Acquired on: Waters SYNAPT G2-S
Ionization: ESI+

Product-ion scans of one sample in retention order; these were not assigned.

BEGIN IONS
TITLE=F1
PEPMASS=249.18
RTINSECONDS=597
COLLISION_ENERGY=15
64.46 42
79.05 60
105.07 40
110.09 30
119.08 62
121.55 38
147.07 43
149.90 89
157.09 55
167.85 62
171.11 35
185.13 97
189.90 37
191.14 40
208.05 28
208.88 100
210.09 48
213.16 43
END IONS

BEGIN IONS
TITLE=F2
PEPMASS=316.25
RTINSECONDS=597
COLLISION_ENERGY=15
71.08 15
81.06 10
85.02 55
85.32 9
86.02 24
132.88 16
144.09 18
144.10 28
156.14 13
162.08 9
185.10 12
189.86 10
190.89 10
198.06 8
218.07 8
232.89 10
257.17 15
316.25 100
END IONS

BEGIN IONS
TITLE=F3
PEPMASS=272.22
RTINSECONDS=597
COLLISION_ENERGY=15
85.02 74
115.09 91
129.08 22
131.10 15
132.90 20
144.09 85
150.91 19
157.06 31
163.00 16
163.02 25
181.87 30
190.87 20
192.93 40
215.11 25
225.86 47
230.84 100
242.68 57
253.14 28
END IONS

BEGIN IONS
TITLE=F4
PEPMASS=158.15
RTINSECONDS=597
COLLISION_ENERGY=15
70.95 46
108.05 19
129.06 21
133.06 27
143.07 42
158.09 100
158.15 78
END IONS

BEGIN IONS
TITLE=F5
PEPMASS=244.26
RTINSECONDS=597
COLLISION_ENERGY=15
76.44 16
114.89 15
115.05 44
119.04 39
120.97 32
133.06 50
137.10 27
145.09 17
171.97 15
178.96 45
184.09 24
187.11 33
189.25 24
201.05 25
228.09 35
231.10 100
244.26 24
END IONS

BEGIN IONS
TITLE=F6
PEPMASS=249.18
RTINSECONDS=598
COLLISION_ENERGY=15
81.06 59
105.06 70
120.08 44
133.09 84
138.91 100
143.08 42
147.11 84
150.31 27
151.00 82
163.09 38
173.13 52
179.03 41
180.14 47
199.07 34
204.17 47
220.06 53
243.35 52
249.24 53
END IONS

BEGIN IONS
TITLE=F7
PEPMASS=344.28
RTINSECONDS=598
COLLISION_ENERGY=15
85.02 45
86.02 2
109.09 2
144.10 10
183.17 3
285.20 12
286.21 3
344.28 100
END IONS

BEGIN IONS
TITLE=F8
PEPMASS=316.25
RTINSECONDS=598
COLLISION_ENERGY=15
71.08 30
84.84 12
85.02 97
95.08 11
140.73 17
153.36 17
156.14 15
157.23 28
163.10 12
186.92 16
190.74 25
228.37 13
257.17 38
258.17 11
281.60 14
316.22 11
316.25 100
316.63 30
END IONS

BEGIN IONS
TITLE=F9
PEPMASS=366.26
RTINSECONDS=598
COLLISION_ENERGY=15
98.97 20
123.99 29
127.70 41
139.08 17
163.49 20
166.08 53
167.38 26
229.23 18
233.84 18
235.70 17
289.48 30
294.18 39
299.20 28
304.78 24
306.26 18
307.19 100
309.00 19
326.26 58
END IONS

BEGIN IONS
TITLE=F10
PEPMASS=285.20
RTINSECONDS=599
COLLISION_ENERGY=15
85.02 100
106.08 15
144.09 37
145.06 19
157.08 22
161.03 21
187.22 25
198.12 25
202.97 15
215.51 15
221.04 15
227.20 18
228.10 28
239.09 16
253.10 16
254.10 43
262.84 19
270.28 67
END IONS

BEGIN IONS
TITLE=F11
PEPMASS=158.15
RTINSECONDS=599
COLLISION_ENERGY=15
157.08 100
END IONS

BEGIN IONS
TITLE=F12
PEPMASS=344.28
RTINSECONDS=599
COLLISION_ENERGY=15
85.02 45
86.02 2
144.10 10
285.20 14
286.21 2
344.28 100
344.36 3
END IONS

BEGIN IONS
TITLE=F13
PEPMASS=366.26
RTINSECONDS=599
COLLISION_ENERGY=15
82.10 7
121.06 7
166.07 11
200.83 6
203.80 8
208.00 11
208.05 9
209.09 6
211.87 12
239.14 8
279.84 19
294.79 9
307.18 26
307.19 100
308.19 8
336.16 9
366.16 10
366.27 6
END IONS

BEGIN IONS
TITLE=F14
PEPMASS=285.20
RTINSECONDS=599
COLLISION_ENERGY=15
75.02 5
85.02 100
89.05 5
94.97 4
107.25 6
121.06 5
174.86 15
181.09 5
225.03 5
267.10 4
270.28 7
END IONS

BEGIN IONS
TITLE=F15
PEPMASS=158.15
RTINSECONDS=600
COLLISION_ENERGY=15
141.06 100
END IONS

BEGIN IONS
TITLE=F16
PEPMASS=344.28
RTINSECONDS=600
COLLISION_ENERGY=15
85.02 57
86.02 2
144.10 12
183.17 3
285.20 17
286.21 3
344.28 100
344.36 4
END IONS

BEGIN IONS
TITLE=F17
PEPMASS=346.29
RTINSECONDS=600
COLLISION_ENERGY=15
84.07 5
85.02 100
86.02 31
87.03 7
144.10 17
145.10 17
286.21 29
287.21 10
346.29 73
END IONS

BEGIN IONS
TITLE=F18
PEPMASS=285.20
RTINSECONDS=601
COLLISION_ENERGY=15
75.59 4
85.02 100
87.02 5
130.06 4
137.09 5
253.10 6
270.28 6
END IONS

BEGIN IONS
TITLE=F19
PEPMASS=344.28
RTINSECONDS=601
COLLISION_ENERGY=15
85.02 57
86.02 3
144.10 13
183.17 2
285.20 18
286.21 3
344.28 100
344.36 4
END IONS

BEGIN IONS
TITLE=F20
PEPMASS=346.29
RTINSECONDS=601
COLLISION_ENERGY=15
85.02 100
86.02 33
87.03 7
144.10 15
145.10 14
183.17 4
184.17 6
286.21 24
287.21 6
346.29 75
END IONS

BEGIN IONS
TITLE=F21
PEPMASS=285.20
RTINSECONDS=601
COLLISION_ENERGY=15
85.02 100
228.12 10
END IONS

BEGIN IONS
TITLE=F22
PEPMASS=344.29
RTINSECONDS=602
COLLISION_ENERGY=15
85.02 55
86.02 2
95.08 2
144.10 12
183.17 2
285.20 16
286.21 3
344.28 100
344.36 4
END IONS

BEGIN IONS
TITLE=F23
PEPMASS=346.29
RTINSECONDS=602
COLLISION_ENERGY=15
84.07 4
85.02 100
86.02 28
87.02 5
144.09 19
145.10 10
184.17 5
285.21 4
286.21 25
287.21 7
346.29 82
END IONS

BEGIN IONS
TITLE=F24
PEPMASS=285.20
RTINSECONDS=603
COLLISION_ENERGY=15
57.03 7
85.02 100
86.02 5
96.08 4
192.87 5
202.15 4
225.12 4
251.27 5
254.10 4
END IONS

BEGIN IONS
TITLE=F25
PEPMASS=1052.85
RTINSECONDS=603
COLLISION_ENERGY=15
307.19 100
308.19 17
366.26 93
367.27 21
709.56 34
710.56 16
1052.85 20
END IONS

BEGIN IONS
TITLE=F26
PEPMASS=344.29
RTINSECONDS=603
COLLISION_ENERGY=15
85.02 49
144.10 12
183.17 2
285.20 15
286.21 3
344.28 100
344.36 3
END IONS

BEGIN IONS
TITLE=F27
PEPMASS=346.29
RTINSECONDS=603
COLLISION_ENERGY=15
85.02 100
86.02 30
87.03 7
144.10 24
145.10 9
184.17 6
285.20 4
286.21 26
287.21 10
346.29 78
END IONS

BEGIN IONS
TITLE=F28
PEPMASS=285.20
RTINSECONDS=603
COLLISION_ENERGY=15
85.02 100
96.08 25
119.95 14
121.07 7
125.09 10
137.00 6
137.09 9
142.87 11
145.06 6
170.07 17
210.49 12
227.14 6
244.92 5
253.05 7
254.11 5
257.06 10
271.14 5
285.24 6
END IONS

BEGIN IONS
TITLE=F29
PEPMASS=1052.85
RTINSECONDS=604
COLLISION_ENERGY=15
307.19 100
308.19 20
358.30 6
366.26 95
367.27 21
709.56 49
710.56 21
1052.85 22
END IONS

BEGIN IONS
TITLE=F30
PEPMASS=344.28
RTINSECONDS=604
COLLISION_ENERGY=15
85.02 45
95.08 2
144.10 9
183.17 3
285.20 11
286.21 2
344.28 100
344.36 3
END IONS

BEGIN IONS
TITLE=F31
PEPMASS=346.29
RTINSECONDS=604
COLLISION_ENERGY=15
84.07 7
85.02 96
86.02 35
87.03 10
144.10 24
144.40 4
145.10 17
286.21 38
287.21 9
346.29 100
END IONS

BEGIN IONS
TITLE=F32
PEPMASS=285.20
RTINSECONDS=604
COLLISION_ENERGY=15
74.93 16
85.02 100
102.81 21
107.07 20
127.05 15
143.04 22
171.10 14
183.07 19
183.10 15
187.90 26
200.14 22
205.10 22
205.85 21
207.68 13
241.10 29
260.88 14
270.28 18
285.24 19
END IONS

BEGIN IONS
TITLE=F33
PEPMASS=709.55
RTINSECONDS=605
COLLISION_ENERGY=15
307.19 100
308.19 21
366.26 77
367.26 4
367.27 16
END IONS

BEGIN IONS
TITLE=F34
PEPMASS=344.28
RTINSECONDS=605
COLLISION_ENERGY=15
85.02 39
86.02 2
144.10 9
183.17 2
285.20 12
286.21 2
344.28 100
344.36 2
END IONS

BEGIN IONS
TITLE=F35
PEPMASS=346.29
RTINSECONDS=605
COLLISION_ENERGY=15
84.07 8
85.02 100
86.02 32
95.08 9
124.11 4
144.10 13
145.10 9
285.21 5
286.21 43
287.21 4
346.29 77
END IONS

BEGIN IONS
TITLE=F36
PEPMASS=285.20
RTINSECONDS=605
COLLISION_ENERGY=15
84.44 27
85.02 100
115.96 9
120.97 16
123.86 10
133.34 39
145.09 21
174.90 25
184.10 17
184.12 27
190.87 10
202.97 14
209.09 35
239.08 17
243.88 19
251.09 13
259.04 11
285.24 17
END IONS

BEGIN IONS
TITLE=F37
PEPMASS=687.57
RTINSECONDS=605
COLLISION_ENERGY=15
344.28 100
345.28 38
346.29 5
END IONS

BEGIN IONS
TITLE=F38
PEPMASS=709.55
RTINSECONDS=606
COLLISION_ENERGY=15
307.19 100
308.19 17
309.20 5
366.26 95
367.26 10
367.28 7
END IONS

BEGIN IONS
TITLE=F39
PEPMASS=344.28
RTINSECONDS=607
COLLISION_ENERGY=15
85.02 40
144.10 9
183.17 2
285.21 14
286.21 2
344.28 100
END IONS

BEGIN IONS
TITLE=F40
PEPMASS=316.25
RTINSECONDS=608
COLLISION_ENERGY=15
55.05 33
57.03 27
85.02 100
85.09 42
140.91 29
164.72 33
164.88 25
201.48 27
201.87 29
206.02 23
208.50 23
222.48 32
231.32 38
235.00 25
271.15 29
274.25 29
299.07 23
316.24 96
END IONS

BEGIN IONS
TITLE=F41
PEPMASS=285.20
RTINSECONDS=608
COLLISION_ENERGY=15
55.15 37
85.02 94
110.98 33
136.08 60
159.98 31
162.04 34
162.56 42
183.44 43
203.14 100
203.85 32
226.21 37
229.14 66
240.17 32
242.07 42
247.23 32
269.18 35
285.19 35
285.24 42
END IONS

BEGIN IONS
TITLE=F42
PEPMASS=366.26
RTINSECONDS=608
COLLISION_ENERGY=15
97.48 34
145.87 33
148.10 44
156.05 70
162.93 59
197.30 44
198.01 33
198.83 36
212.85 41
214.06 56
222.79 50
241.23 41
242.25 62
279.28 100
295.14 92
295.37 39
307.19 77
350.87 41
END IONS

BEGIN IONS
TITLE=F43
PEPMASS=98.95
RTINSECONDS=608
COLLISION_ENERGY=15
82.64 78
96.77 100
END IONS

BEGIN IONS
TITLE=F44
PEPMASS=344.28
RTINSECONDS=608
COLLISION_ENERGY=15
67.05 2
85.02 38
86.02 2
95.08 2
109.09 2
144.10 8
183.17 3
285.20 14
344.28 100
END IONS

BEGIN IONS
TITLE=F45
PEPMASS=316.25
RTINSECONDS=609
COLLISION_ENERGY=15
72.24 17
76.92 26
85.02 100
89.84 33
109.04 15
121.62 15
130.98 13
138.99 15
144.10 12
159.11 13
164.00 20
195.08 10
203.42 13
234.88 15
235.00 10
299.28 11
316.24 29
316.25 68
END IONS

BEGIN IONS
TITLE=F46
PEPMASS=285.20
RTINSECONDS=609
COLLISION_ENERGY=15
85.02 62
85.02 36
88.07 21
113.06 74
117.06 100
144.09 23
148.01 39
151.07 33
156.88 31
161.12 23
168.09 51
170.10 31
188.86 24
240.23 54
243.88 27
252.09 40
257.01 41
267.00 35
END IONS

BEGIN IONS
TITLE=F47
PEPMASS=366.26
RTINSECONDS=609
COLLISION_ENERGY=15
134.93 58
144.10 38
164.05 47
181.39 91
191.83 55
191.98 40
279.87 38
283.20 95
286.00 100
296.15 58
309.19 75
319.18 73
320.24 65
338.25 58
338.97 51
347.20 65
352.31 96
366.28 87
END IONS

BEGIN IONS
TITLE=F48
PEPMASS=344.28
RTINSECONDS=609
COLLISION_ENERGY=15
85.02 43
144.09 11
183.17 3
285.20 13
286.21 2
344.28 100
END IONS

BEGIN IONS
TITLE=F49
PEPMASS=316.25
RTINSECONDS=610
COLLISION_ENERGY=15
84.78 11
85.02 87
86.03 12
119.28 33
127.88 32
130.04 64
134.82 49
144.10 21
152.48 36
189.02 17
207.07 17
235.02 51
248.74 17
257.23 11
258.18 44
281.19 14
282.40 39
316.25 100
END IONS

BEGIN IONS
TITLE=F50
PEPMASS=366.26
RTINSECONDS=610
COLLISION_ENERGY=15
64.30 36
105.06 95
129.07 26
147.11 100
155.03 28
164.53 48
170.43 44
203.08 30
209.04 35
222.26 40
235.07 47
239.09 43
280.17 37
288.68 23
307.19 52
308.19 26
329.12 51
349.23 23
END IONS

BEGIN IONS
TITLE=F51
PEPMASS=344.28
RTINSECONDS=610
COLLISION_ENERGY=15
85.02 47
95.08 2
144.09 13
285.20 14
344.28 100
END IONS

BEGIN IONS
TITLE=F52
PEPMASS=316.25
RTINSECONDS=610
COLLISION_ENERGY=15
85.02 100
85.02 46
95.08 29
109.06 71
116.94 29
144.10 67
171.02 42
171.87 29
172.07 24
201.16 56
213.13 27
219.14 34
227.94 34
254.24 25
257.21 47
258.17 41
258.50 28
316.24 65
END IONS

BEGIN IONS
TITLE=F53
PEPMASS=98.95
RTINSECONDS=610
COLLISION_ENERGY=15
67.56 100
END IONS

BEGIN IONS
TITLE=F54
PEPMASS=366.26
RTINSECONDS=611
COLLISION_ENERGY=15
97.07 24
120.88 39
135.11 33
155.00 53
189.91 56
192.90 50
206.83 23
207.95 65
217.86 83
229.15 47
240.09 35
307.19 100
326.97 38
END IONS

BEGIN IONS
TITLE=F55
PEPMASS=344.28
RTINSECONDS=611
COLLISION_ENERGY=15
66.04 2
81.06 2
85.02 43
86.02 2
95.08 2
109.09 3
144.09 5
144.10 6
145.10 3
153.28 2
163.95 2
183.17 6
259.41 2
285.20 12
286.21 4
344.28 100
END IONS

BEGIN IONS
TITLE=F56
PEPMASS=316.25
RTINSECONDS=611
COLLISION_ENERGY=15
85.02 100
100.20 41
100.87 27
107.14 35
109.47 28
129.73 44
144.10 86
156.48 23
159.02 31
160.88 24
165.06 21
172.21 20
227.04 37
230.88 29
235.05 60
238.46 56
254.25 24
316.24 42
END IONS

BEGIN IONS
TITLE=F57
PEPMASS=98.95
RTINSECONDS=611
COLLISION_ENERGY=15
62.25 100
91.79 67
END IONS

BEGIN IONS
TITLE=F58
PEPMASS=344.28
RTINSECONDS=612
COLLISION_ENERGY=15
85.02 46
86.03 2
95.08 3
123.11 2
144.10 13
183.17 3
285.20 17
286.21 6
344.28 100
END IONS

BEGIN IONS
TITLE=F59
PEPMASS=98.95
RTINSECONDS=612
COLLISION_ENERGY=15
85.08 100
END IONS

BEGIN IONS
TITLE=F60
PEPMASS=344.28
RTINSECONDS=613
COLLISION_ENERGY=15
60.07 2
81.06 3
85.02 49
86.02 2
144.10 12
285.21 16
286.21 2
344.28 100
END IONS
